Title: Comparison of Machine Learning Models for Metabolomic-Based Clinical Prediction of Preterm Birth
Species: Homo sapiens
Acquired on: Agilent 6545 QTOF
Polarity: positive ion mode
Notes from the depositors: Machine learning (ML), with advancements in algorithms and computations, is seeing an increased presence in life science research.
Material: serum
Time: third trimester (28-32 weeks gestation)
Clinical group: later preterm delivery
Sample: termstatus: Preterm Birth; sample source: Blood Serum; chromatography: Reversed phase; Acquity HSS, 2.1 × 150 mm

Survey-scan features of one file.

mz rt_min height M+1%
137.071 0.92 1.0e3 -
249.106 0.92 8.9e2 -
370.739 0.92 6.6e2 -
200.859 0.92 6.2e2 -
154.058 0.93 2.8e3 -
318.968 0.93 1.5e3 -
320.965 0.93 1.0e3 -
316.110 0.93 9.2e2 -
160.035 0.93 1.4e3 -
396.007 0.94 1.8e3 -
378.924 0.94 1.1e3 -
455.963 0.94 8.6e2 -
170.078 0.94 1.7e3 -
398.005 0.94 1.2e3 -
200.090 0.94 1.1e3 -
453.966 0.94 8.8e2 -
263.008 0.94 5.8e2 -
261.011 0.95 1.9e3 -
237.051 0.95 8.6e2 -
204.055 0.96 2.8e3 -
214.139 0.96 1.5e3 -
346.120 0.96 1.2e3 -
116.106 0.96 8.5e2 -
132.053 0.96 7.4e2 -
99.091 0.96 6.3e2 -
166.084 0.96 3.7e3 -
262.065 0.96 1.1e3 -
143.117 0.96 1.1e3 -
162.050 0.96 1.0e3 -
191.077 0.96 8.9e2 -
195.074 0.96 8.0e2 -
139.087 0.96 7.9e2 -
156.101 0.96 7.2e2 -
185.094 0.96 6.5e2 -
168.076 0.96 6.3e2 -
180.101 0.97 3.1e3 14
146.092 0.97 2.3e3 -
174.149 0.97 2.1e3 -
172.133 0.97 1.8e3 -
217.154 0.97 1.5e3 -
270.957 0.97 9.5e2 -
102.091 0.97 8.6e2 -
194.079 0.97 7.6e2 -
389.178 0.97 7.1e2 -
155.118 0.97 6.6e2 -
129.102 0.97 6.0e2 -
306.151 0.97 5.7e2 -
158.153 0.98 2.6e3 -
302.123 0.98 2.5e3 13
154.084 0.98 2.2e3 -
176.127 0.98 1.6e3 -
178.086 0.98 1.1e3 -
215.175 0.98 1.1e3 -
172.040 0.98 8.2e2 -
208.154 0.98 7.3e2 -
299.145 0.98 7.2e2 -
157.097 0.98 6.7e2 -
138.091 0.98 5.9e2 -
245.073 0.98 5.9e2 -
241.154 0.98 1.8e3 25
208.093 0.98 1.7e3 -
174.122 0.98 1.7e3 -
215.139 0.98 1.4e3 -
311.195 0.98 1.4e3 22
176.102 0.98 1.3e3 -
254.099 0.98 9.4e2 -
249.155 0.98 9.2e2 -
186.148 0.98 8.6e2 -
231.144 0.98 8.1e2 -
230.063 0.98 7.7e2 -
167.090 0.98 6.0e2 -
194.117 0.98 5.9e2 -
328.221 0.98 5.8e2 -
186.112 0.99 3.7e3 -
147.076 0.99 3.1e3 -
282.095 0.99 2.8e3 -
204.123 0.99 1.6e3 -
224.089 0.99 1.5e3 -
299.195 0.99 1.3e3 -
219.083 0.99 1.2e3 -
209.089 0.99 9.4e2 -
251.174 0.99 7.3e2 -
227.102 0.99 7.2e2 -
291.067 0.99 7.2e2 -
164.091 0.99 6.6e2 -
238.079 0.99 5.9e2 -
149.100 0.99 5.6e2 -
123.091 0.99 1.7e3 -
291.104 0.99 1.5e3 -
169.058 0.99 1.4e3 -
152.069 0.99 1.1e3 -
155.082 0.99 7.7e2 -
281.141 0.99 7.2e2 -
198.112 0.99 6.8e2 -
226.068 0.99 5.8e2 -
282.117 1.00 1.0e3 -
245.150 1.00 6.9e2 -
226.115 1.00 6.9e2 -
228.125 1.00 6.1e2 -
213.123 1.00 4.4e3 -
120.065 1.00 1.8e3 -
178.107 1.00 1.4e3 -
90.054 1.00 1.3e3 -
249.106 1.00 7.3e2 -
129.065 1.00 6.9e2 -
260.113 1.01 3.9e3 -
133.031 1.01 1.5e3 -
110.071 1.01 1.4e3 -
242.102 1.01 1.1e3 -
145.105 1.01 8.9e2 -
184.073 1.01 8.3e2 -
196.096 1.01 5.8e2 -
198.074 1.01 2.3e3 -
320.157 1.01 1.5e3 -
173.042 1.01 9.3e2 -
238.118 1.01 5.6e2 -
117.074 1.02 3.3e3 -
136.075 1.02 1.2e3 -
187.108 1.02 1.2e3 -
98.096 1.02 8.1e2 -
165.056 1.02 6.5e2 -
244.079 1.02 6.2e2 -
278.122 1.02 6.1e2 -
128.070 1.02 1.9e3 -
187.090 1.02 1.1e3 -
102.055 1.02 7.7e2 -
156.138 1.02 5.8e2 -
262.127 1.03 2.4e3 17
229.119 1.03 1.4e3 -
242.104 1.03 8.3e2 -
124.075 1.03 6.0e2 -
240.083 1.04 4.4e3 -
220.117 1.04 4.0e3 11
202.107 1.04 3.4e3 -
172.096 1.04 3.0e3 -
70.065 1.04 2.0e3 -
217.119 1.04 1.3e3 -
194.556 1.04 1.2e3 -
223.082 1.04 1.2e3 -
206.102 1.04 1.0e3 -
142.047 1.04 7.9e2 -
143.031 1.04 7.7e2 -
192.123 1.04 6.9e2 -
248.112 1.04 6.3e2 -
219.046 1.04 5.8e2 -
159.027 1.04 1.0e3 -
205.049 1.04 9.8e2 -
178.121 1.04 6.9e2 -
126.055 1.05 3.0e3 -
188.092 1.05 3.0e3 -
232.117 1.05 2.9e3 -
188.128 1.05 2.3e3 -
216.098 1.05 2.1e3 -
160.097 1.05 1.9e3 -
156.063 1.05 1.4e3 -
217.068 1.05 1.4e3 -
249.036 1.05 1.1e3 -
108.044 1.05 1.1e3 -
162.076 1.05 7.1e2 -
246.098 1.05 6.5e2 -
261.093 1.05 6.5e2 -
234.133 1.05 5.6e2 -
192.086 1.05 3.7e3 11
142.086 1.05 1.1e3 -
234.097 1.05 1.0e3 -
176.098 1.05 9.5e2 -
203.109 1.05 6.1e2 -
190.107 1.06 2.3e3 -
231.083 1.06 1.5e3 -
187.058 1.06 3.6e3 -
140.031 1.06 1.6e3 -
170.041 1.06 9.1e2 -
162.021 1.06 7.4e2 -
184.058 1.07 7.7e2 -
104.070 1.08 9.2e2 -
222.096 1.09 8.9e2 -
134.081 1.09 7.2e2 -
152.031 1.10 8.8e2 -
246.133 1.10 8.0e2 -
100.075 1.12 9.4e2 -
294.153 1.12 9.1e2 -
98.984 1.12 1.6e3 -
90.091 1.12 1.2e3 -
154.047 1.14 2.7e3 -
224.936 1.14 8.8e2 -
166.977 1.14 7.2e2 -
184.948 1.14 6.7e2 -
223.048 1.15 1.8e3 -
182.950 1.15 1.5e3 -
133.926 1.15 7.4e2 -
156.036 1.15 2.4e3 -
131.929 1.15 2.3e3 -
172.956 1.15 1.1e3 -
213.036 1.15 9.3e2 -
120.014 1.15 8.8e2 -
202.059 1.15 7.7e2 -
85.498 1.16 1.0e3 -
209.059 1.16 3.5e3 10
238.013 1.16 3.3e3 -
158.048 1.16 1.2e3 -
94.017 1.16 1.1e3 -
94.504 1.17 1.9e3 -
104.039 1.17 1.8e3 -
139.979 1.17 8.9e2 -
146.974 1.17 6.1e2 -
81.009 1.17 2.6e3 -
147.030 1.17 8.5e2 -
193.997 1.18 2.0e3 -
88.017 1.18 8.4e2 -
161.029 1.19 7.5e2 -
215.069 1.19 3.1e3 -
188.000 1.19 2.3e3 -
270.107 1.19 7.0e2 -
66.004 1.20 2.8e3 -
72.937 1.20 2.7e3 -
137.019 1.20 1.2e3 -
72.004 1.20 6.2e2 -
286.044 1.20 1.5e3 -
132.003 1.20 1.3e3 -
157.083 1.20 1.1e3 -
112.990 1.21 1.7e3 -
136.048 1.21 1.6e3 -
192.979 1.21 4.5e3 -
86.517 1.21 2.1e3 -
68.993 1.21 2.1e3 -
158.962 1.21 1.5e3 -
191.971 1.21 1.2e3 -
128.951 1.22 6.6e2 -
90.507 1.22 5.8e2 -
149.046 1.22 9.8e2 -
145.047 1.22 5.7e2 -
156.063 1.23 1.3e3 -
196.042 1.23 1.1e3 -
162.050 1.23 7.5e2 -
248.079 1.23 6.4e2 -
208.094 1.23 6.3e2 -
219.083 1.23 2.8e3 -
299.029 1.23 1.9e3 -
208.068 1.23 1.7e3 -
140.031 1.23 1.2e3 -
391.075 1.23 7.9e2 -
249.094 1.23 7.4e2 -
167.089 1.23 7.0e2 -
211.108 1.23 6.1e2 -
302.120 1.24 3.9e3 17
205.067 1.24 3.3e3 -
146.091 1.24 2.0e3 -
148.096 1.24 2.0e3 -
240.083 1.24 1.5e3 -
210.111 1.24 1.4e3 -
142.086 1.24 1.0e3 -
293.169 1.24 9.9e2 -
263.109 1.24 9.6e2 -
201.123 1.24 8.9e2 -
315.001 1.24 7.6e2 -
159.113 1.24 7.2e2 -
250.127 1.24 6.3e2 -
172.096 1.25 4.0e3 -
216.097 1.25 3.5e3 -
299.195 1.25 2.9e3 17
104.052 1.25 2.8e3 -
176.091 1.25 2.7e3 -
234.097 1.25 2.5e3 -
174.150 1.25 2.1e3 -
110.059 1.25 2.1e3 -
268.103 1.25 2.1e3 -
152.069 1.25 2.0e3 -
244.124 1.25 2.0e3 -
246.097 1.25 2.0e3 -
204.063 1.25 1.9e3 -
269.086 1.25 1.8e3 -
172.133 1.25 1.8e3 -
248.112 1.25 1.7e3 -
154.085 1.25 1.6e3 -
228.122 1.25 1.6e3 -
269.185 1.25 1.5e3 -
102.055 1.25 1.5e3 -
226.106 1.25 1.4e3 -
315.190 1.25 1.4e3 26
114.054 1.25 1.4e3 -
219.099 1.25 1.3e3 -
152.031 1.25 1.3e3 -
312.111 1.25 1.3e3 -
110.070 1.25 1.3e3 -
187.108 1.25 1.3e3 -
153.040 1.25 1.3e3 -
206.138 1.25 1.2e3 -
206.102 1.25 1.2e3 -
224.089 1.25 1.1e3 -
152.107 1.25 1.1e3 -
227.138 1.25 1.1e3 -
284.169 1.25 1.1e3 -
227.102 1.25 1.1e3 -
125.072 1.25 1.0e3 -
84.044 1.25 9.9e2 -
146.117 1.25 9.5e2 -
95.024 1.25 9.4e2 -
267.058 1.25 9.2e2 -
175.118 1.25 9.1e2 -
305.082 1.25 9.1e2 -
203.106 1.25 8.9e2 -
98.096 1.25 8.2e2 -
318.117 1.25 7.9e2 -
245.150 1.25 7.8e2 -
126.090 1.25 7.7e2 -
326.122 1.25 7.6e2 -
176.127 1.25 7.4e2 -
104.070 1.25 7.1e2 -
269.110 1.25 7.0e2 -
236.112 1.25 6.6e2 -
297.179 1.25 6.3e2 -
287.650 1.25 6.2e2 -
162.076 1.25 6.2e2 -
143.081 1.25 5.7e2 -
223.106 1.25 5.7e2 -
235.141 1.25 5.7e2 -
181.047 1.25 5.7e2 -
337.145 1.25 5.7e2 -
147.043 1.25 4.3e3 13
217.067 1.25 3.9e3 11
138.091 1.25 3.3e3 -
158.117 1.25 3.3e3 -
95.049 1.25 3.2e3 -
128.070 1.25 3.0e3 -
344.132 1.25 2.9e3 17
153.064 1.25 2.8e3 -
204.123 1.25 2.8e3 -
259.128 1.25 2.6e3 -
291.068 1.25 2.5e3 -
215.174 1.25 2.3e3 -
208.153 1.25 2.3e3 -
198.112 1.25 2.0e3 -
215.138 1.25 2.0e3 -
234.132 1.25 1.9e3 -
166.085 1.25 1.9e3 -
216.122 1.25 1.7e3 -
214.107 1.25 1.6e3 -
307.185 1.25 1.5e3 -
100.075 1.25 1.3e3 -
251.043 1.25 1.3e3 -
203.138 1.25 1.3e3 -
318.078 1.25 1.3e3 -
200.125 1.25 1.3e3 -
230.111 1.25 1.3e3 -
247.129 1.25 1.2e3 -
126.065 1.25 1.2e3 -
233.118 1.25 1.1e3 -
268.138 1.25 1.0e3 -
143.117 1.25 1.0e3 -
284.099 1.25 9.9e2 -
214.142 1.25 9.8e2 -
171.112 1.25 9.3e2 -
170.080 1.25 9.3e2 -
155.081 1.25 8.8e2 -
184.106 1.25 8.4e2 -
231.047 1.25 8.3e2 -
323.188 1.25 8.2e2 -
217.123 1.25 7.6e2 -
171.148 1.25 7.6e2 -
261.143 1.25 7.5e2 -
303.030 1.25 7.3e2 -
170.117 1.25 7.3e2 -
235.103 1.25 7.0e2 -
235.048 1.25 6.9e2 -
326.242 1.25 6.8e2 -
226.044 1.25 6.7e2 -
139.050 1.25 6.7e2 -
324.163 1.25 6.7e2 -
103.054 1.25 6.5e2 -
69.069 1.25 6.2e2 -
400.216 1.25 6.1e2 -
217.154 1.25 5.9e2 -
128.106 1.25 5.8e2 -
270.095 1.25 5.8e2 -
141.066 1.25 5.7e2 -
305.170 1.25 5.7e2 -
310.144 1.25 5.6e2 -
124.086 1.26 4.5e3 -
241.154 1.26 2.9e3 20
138.052 1.26 2.9e3 -
119.036 1.26 2.1e3 -
298.177 1.26 2.0e3 -
230.138 1.26 1.8e3 -
224.127 1.26 1.5e3 -
111.053 1.26 1.5e3 -
236.999 1.26 1.4e3 -
246.133 1.26 1.4e3 -
156.101 1.26 1.2e3 -
254.100 1.26 1.2e3 -
218.137 1.26 1.2e3 -
139.075 1.26 1.2e3 -
170.091 1.26 1.1e3 -
221.094 1.26 1.1e3 -
243.137 1.26 1.0e3 -
113.032 1.26 1.0e3 -
231.140 1.26 9.8e2 -
153.102 1.26 9.3e2 -
322.185 1.26 9.3e2 -
267.169 1.26 8.4e2 -
157.097 1.26 8.2e2 -
